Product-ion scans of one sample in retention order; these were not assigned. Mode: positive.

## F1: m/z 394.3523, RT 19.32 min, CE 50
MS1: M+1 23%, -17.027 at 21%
112.8975: 84;
131.1068: 93;
189.7447: 100

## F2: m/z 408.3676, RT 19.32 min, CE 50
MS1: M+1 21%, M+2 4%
95.4255: 94;
123.9552: 91;
279.2415: 100;
361.2556: 97

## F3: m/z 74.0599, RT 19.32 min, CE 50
46.0651: 100;
74.0599: 7

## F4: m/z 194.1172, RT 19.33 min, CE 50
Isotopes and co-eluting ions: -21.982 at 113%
51.0689: 29;
58.0650: 35;
135.0443: 100;
194.1177: 70

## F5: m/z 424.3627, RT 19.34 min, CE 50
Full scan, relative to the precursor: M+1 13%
56.1806: 74;
58.4981: 81;
88.2750: 84;
89.0600: 100;
125.0993: 72;
156.6498: 86;
289.2599: 82

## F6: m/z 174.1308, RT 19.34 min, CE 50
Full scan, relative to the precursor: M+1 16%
55.0658: 59;
80.0837: 49;
101.0749: 60;
174.1309: 100

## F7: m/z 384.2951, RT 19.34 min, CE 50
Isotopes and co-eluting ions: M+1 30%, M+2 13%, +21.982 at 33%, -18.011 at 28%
59.0490: 100;
96.8944: 95;
160.8819: 97

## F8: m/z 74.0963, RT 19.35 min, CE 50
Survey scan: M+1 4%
46.0651: 11;
74.0964: 100

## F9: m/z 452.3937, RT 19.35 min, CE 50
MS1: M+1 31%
89.0597: 100;
163.0605: 42;
170.7873: 46;
174.8510: 46;
312.7018: 53;
361.4269: 45

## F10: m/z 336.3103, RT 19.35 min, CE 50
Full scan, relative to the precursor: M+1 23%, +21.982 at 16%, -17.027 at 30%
50.7880: 82;
115.2792: 100;
118.8356: 92;
129.1647: 95;
144.8615: 91

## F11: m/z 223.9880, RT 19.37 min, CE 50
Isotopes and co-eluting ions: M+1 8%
52.3510: 100;
55.6836: 95;
71.8724: 86;
168.9753: 95

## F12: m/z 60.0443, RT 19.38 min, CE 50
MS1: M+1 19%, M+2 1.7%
42.0338: 1;
43.0178: 30;
60.0443: 100

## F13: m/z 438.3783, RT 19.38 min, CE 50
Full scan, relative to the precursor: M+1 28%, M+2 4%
89.0596: 100;
289.4062: 91;
338.4879: 86

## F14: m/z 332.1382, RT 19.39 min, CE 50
58.0650: 41;
91.0541: 100;
240.2683: 26

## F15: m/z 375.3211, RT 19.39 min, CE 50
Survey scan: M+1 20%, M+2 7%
52.5261: 86;
63.1202: 98;
69.6427: 100;
80.3434: 94;
133.6197: 95

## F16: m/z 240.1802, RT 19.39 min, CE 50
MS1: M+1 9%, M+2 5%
53.8906: 94;
75.3066: 97;
86.7548: 95;
87.5609: 93;
92.8065: 100;
115.2048: 97;
131.9028: 95;
136.3947: 92;
238.1602: 89

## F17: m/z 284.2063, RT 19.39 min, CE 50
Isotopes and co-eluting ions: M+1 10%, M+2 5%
52.6498: 79;
61.6191: 82;
65.5732: 90;
82.2104: 90;
84.3314: 100;
137.5168: 87;
185.1774: 86;
185.2861: 78;
190.3987: 88

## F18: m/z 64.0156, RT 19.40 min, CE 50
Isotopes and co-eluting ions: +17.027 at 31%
53.9245: 94;
58.3025: 100

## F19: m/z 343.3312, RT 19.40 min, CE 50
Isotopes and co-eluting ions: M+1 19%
52.9020: 83;
58.8258: 87;
60.9827: 85;
228.4226: 100;
234.5441: 91

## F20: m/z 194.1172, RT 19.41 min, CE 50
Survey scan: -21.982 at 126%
58.0651: 39;
135.0441: 100;
167.9144: 33;
194.1178: 84

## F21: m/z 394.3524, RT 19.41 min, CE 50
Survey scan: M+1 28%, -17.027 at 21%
156.2516: 100;
160.6478: 69;
174.2300: 71;
178.3004: 80;
307.7580: 76

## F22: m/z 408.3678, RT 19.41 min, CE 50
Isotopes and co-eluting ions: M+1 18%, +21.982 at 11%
53.4774: 93;
66.2486: 89;
78.4270: 97;
86.4309: 82;
116.3668: 83;
125.2514: 90;
128.2390: 79;
131.1198: 83;
286.1061: 100;
405.7345: 78

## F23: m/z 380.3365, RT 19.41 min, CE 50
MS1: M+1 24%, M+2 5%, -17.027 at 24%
61.0852: 79;
83.9923: 70;
89.0598: 100;
201.9885: 86

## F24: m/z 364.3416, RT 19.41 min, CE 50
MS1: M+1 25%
53.2761: 100;
56.2998: 97;
74.6000: 90;
94.5139: 82;
226.4553: 96

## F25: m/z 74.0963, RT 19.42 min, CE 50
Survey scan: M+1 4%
46.0651: 9;
74.0964: 100

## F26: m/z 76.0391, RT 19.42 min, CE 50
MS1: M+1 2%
64.1189: 22;
76.0394: 100

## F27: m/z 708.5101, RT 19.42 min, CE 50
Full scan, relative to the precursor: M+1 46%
175.9476: 12;
251.0480: 12;
327.0778: 88;
383.1409: 77;
439.2057: 75;
495.2662: 100;
551.3290: 83;
607.3935: 48

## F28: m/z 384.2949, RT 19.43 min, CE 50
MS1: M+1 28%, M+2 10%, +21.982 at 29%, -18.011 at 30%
53.2686: 93;
107.4558: 100;
110.3203: 93;
143.6200: 90;
311.8700: 99

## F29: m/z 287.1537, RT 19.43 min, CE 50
57.8891: 30;
96.9381: 33;
97.0052: 50;
177.0681: 91;
180.0804: 100;
181.0890: 39

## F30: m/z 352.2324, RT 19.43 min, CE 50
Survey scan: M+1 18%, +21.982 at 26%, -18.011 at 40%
56.6037: 95;
58.0863: 88;
167.3260: 86;
173.6764: 90;
246.6811: 100

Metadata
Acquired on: Thermo Orbitrap Exploris 240
Run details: run type: blank
Title: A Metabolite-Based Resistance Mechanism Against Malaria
